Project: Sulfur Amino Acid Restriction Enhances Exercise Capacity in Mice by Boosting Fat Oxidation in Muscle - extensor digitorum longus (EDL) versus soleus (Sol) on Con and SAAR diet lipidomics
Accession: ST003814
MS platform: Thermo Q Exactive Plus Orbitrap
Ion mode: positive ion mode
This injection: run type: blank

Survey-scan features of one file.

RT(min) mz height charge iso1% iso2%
11.99 338.268 4.0e4 - - -
12.01 404.263 4.5e4 - - -
12.01 418.279 4.4e4 - - -
12.01 621.294 4.1e4 - - -
12.01 439.229 3.8e4 - - -
12.01 655.998 3.2e4 - - -
12.01 293.135 3.1e4 - - -
12.03 582.544 6.8e4 - - -
12.03 259.282 6.8e4 - - -
12.03 286.310 3.9e4 - - -
12.03 269.135 3.6e4 - - -
12.03 281.099 3.3e4 - - -
12.06 701.019 5.3e4 - - -
12.06 862.750 5.0e4 - - -
12.06 502.336 4.5e4 - - -
12.06 416.263 3.4e4 - - -
12.08 878.281 5.5e4 - - -
12.08 826.759 4.7e4 - - -
12.08 888.774 4.7e4 - - -
12.08 285.130 4.5e4 - - -
12.08 637.467 4.1e4 - - -
12.08 462.305 3.7e4 - - -
12.10 822.185 1.1e5 - - -
12.10 531.270 9.0e4 - - -
12.10 321.239 7.8e4 - - -
12.10 284.330 6.6e4 - - -
12.10 875.762 6.3e4 - - -
12.10 799.692 6.3e4 - - -
12.10 293.208 6.1e4 - - -
12.10 891.276 5.8e4 - - -
12.10 572.436 5.4e4 - - -
12.10 329.156 5.2e4 - - -
12.10 645.627 5.1e4 - - -
12.10 762.675 4.8e4 - - -
12.10 764.705 4.3e4 - - -
12.10 341.174 4.0e4 - - -
12.13 386.271 1.8e5 - - -
12.13 619.917 9.9e4 - - -
12.13 612.162 7.5e4 - - -
12.13 267.119 6.9e4 - - -
12.13 297.130 4.9e4 - - -
12.13 522.378 4.8e4 - - -
12.13 500.336 4.5e4 - - -
12.13 476.285 4.5e4 - - -
12.13 744.679 4.4e4 - - -
12.13 353.156 4.4e4 - - -
12.13 602.353 4.0e4 - - -
12.13 547.287 3.8e4 - - -
12.13 367.172 3.6e4 - - -
12.13 835.732 3.6e4 - - -
12.15 471.213 1.5e5 - - -
12.15 741.708 4.8e4 - - -
12.15 527.434 4.0e4 - - -
12.15 450.340 3.8e4 - - -
12.15 558.326 3.7e4 - - -
12.18 458.346 8.0e4 - - -
12.18 705.633 7.7e4 - - -
12.18 295.114 7.0e4 - - -
12.18 343.171 5.1e4 - - -
12.18 425.213 4.9e4 - - -
12.18 773.616 3.8e4 - - -
12.18 948.717 3.7e4 - - -
12.18 594.943 3.6e4 - - -
12.18 355.172 3.3e4 - - -
12.20 484.383 6.5e4 - - -
12.20 371.326 4.5e4 - - -
12.20 658.996 4.0e4 - - -
12.20 251.200 3.9e4 - - -
12.20 388.268 3.5e4 - - -
12.20 612.503 3.5e4 - - -
12.22 623.385 1.6e5 1 46 -
12.22 359.351 9.1e4 - - -
12.22 619.612 8.0e4 - - -
12.22 420.245 4.1e4 - - -
12.22 796.749 4.1e4 - - -
12.22 340.258 4.0e4 - - -
12.22 281.135 3.4e4 - - -
12.25 736.728 1.5e5 1 59 -
12.25 733.691 1.1e5 1 43 -
12.25 488.357 3.9e4 - - -
12.25 659.480 3.8e4 - - -
12.25 710.489 3.7e4 - - -
12.27 761.580 4.9e4 2 92 -
12.27 880.190 3.5e4 - - -
12.29 682.596 4.9e4 - - -
12.32 788.685 1.8e5 1 48 -
12.32 523.299 1.1e5 1 47 -
12.32 357.318 6.1e4 - - -
12.32 441.187 5.2e4 - - -
12.32 770.733 4.3e4 - - -
12.32 360.207 4.2e4 - - -
12.32 711.343 3.8e4 - - -
12.32 766.530 3.8e4 - - -
12.34 772.691 1.4e5 1 45 -
12.34 688.633 1.3e5 1 54 -
12.34 784.691 5.7e4 - - -
12.37 695.548 7.1e4 - - -
12.37 476.306 5.2e4 - - -
12.37 764.705 3.8e4 - - -
12.37 490.337 3.7e4 - - -
12.37 848.628 3.5e4 - - -
12.39 670.240 1.1e5 - - -
12.39 388.354 6.0e4 - - -
12.39 798.764 4.9e4 - - -
12.39 689.018 4.8e4 - - -
12.39 844.748 4.7e4 - - -
12.39 840.775 4.3e4 - - -
12.39 628.498 3.3e4 - - -
12.41 581.560 5.7e4 - - -
12.44 352.356 1.1e5 - - -
12.44 744.590 9.5e4 2 59 -
12.44 531.474 8.6e4 - - -
12.44 498.451 7.7e4 - - -
12.44 509.492 5.9e4 - - -
12.44 792.708 5.1e4 - - -
12.44 295.226 4.3e4 - - -
12.44 491.481 4.0e4 - - -
12.44 706.326 3.6e4 - - -
12.48 496.508 1.4e5 1 43 -
12.48 506.419 1.2e5 - - -
12.48 566.550 6.2e4 - - -
12.48 474.305 5.7e4 - - -
12.48 698.368 4.4e4 - - -
12.48 462.305 4.3e4 - - -
12.48 682.596 4.0e4 - - -
12.48 537.534 4.0e4 - - -
12.48 817.643 4.0e4 - - -
12.51 479.481 1.8e5 1 36 -
12.51 441.296 9.7e4 - - -
12.51 705.636 7.8e4 - - -
12.51 636.628 5.6e4 - - -
12.51 448.289 4.6e4 - - -
12.51 594.943 4.0e4 - - -
12.51 602.353 3.4e4 - - -
12.53 420.318 1.7e5 - - -
12.53 318.263 4.2e4 - - -
12.53 492.395 4.1e4 - - -
12.53 762.680 3.8e4 - - -
12.53 490.300 3.5e4 - - -
12.53 762.555 3.2e4 - - -
12.56 644.493 5.0e4 - - -
12.56 432.258 4.7e4 - - -
12.56 418.279 4.2e4 - - -
12.56 443.182 3.4e4 - - -
12.58 752.633 4.7e4 - - -
12.58 719.620 4.6e4 - - -
12.60 528.410 5.9e4 - - -
12.60 645.627 4.6e4 - - -
12.60 764.705 4.3e4 - - -
12.60 404.263 3.9e4 - - -
12.63 721.692 5.5e4 - - -
12.63 765.762 4.9e4 - - -
12.63 399.357 3.4e4 - - -
12.65 518.420 6.1e4 - - -
12.65 761.500 4.8e4 - - -
12.65 371.326 4.0e4 - - -
12.65 527.434 3.6e4 - - -
12.68 682.459 1.9e5 1 40 -
12.68 665.432 1.6e5 1 45 -
12.68 828.717 1.1e5 1 62 -
12.68 764.536 8.5e4 - - -
12.68 738.520 6.4e4 - - -
12.68 701.024 5.9e4 - - -
12.68 934.639 5.4e4 - - -
12.68 549.415 4.8e4 - - -
12.68 710.489 3.8e4 - - -
12.68 518.368 3.8e4 - - -
12.68 425.213 3.5e4 - - -
12.70 651.639 1.4e5 1 34 -
12.70 742.681 8.2e4 - - -
12.70 400.287 7.7e4 - - -
12.70 462.305 4.1e4 - - -
12.72 700.634 1.8e5 - - -
12.72 421.328 1.4e5 - - -
12.72 399.346 1.1e5 - - -
12.72 498.487 7.5e4 - - -
12.72 842.733 6.1e4 1 66 -
12.72 441.393 5.4e4 - - -
12.72 814.701 5.2e4 - - -
12.75 626.214 1.3e5 1 44 -
12.75 765.660 1.2e5 1 47 -
12.75 779.676 7.9e4 1 58 -
12.75 624.591 7.1e4 - - -
12.75 488.394 7.0e4 - - -
12.75 691.978 5.9e4 - - -
12.75 999.868 5.4e4 - - -
12.75 253.104 3.4e4 - - -
12.77 371.333 9.2e4 - - -
12.77 686.180 5.5e4 - - -
12.77 644.494 4.1e4 - - -
12.77 624.235 3.8e4 - - -
12.80 693.589 7.2e4 - - -
12.80 463.425 5.4e4 - - -
12.82 446.310 4.0e4 - - -
12.82 476.321 3.6e4 - - -
12.84 654.602 4.2e4 - - -
12.84 591.429 3.7e4 - - -
12.84 710.684 3.6e4 - - -
12.84 381.297 3.4e4 - - -
12.87 433.330 9.7e4 - - -
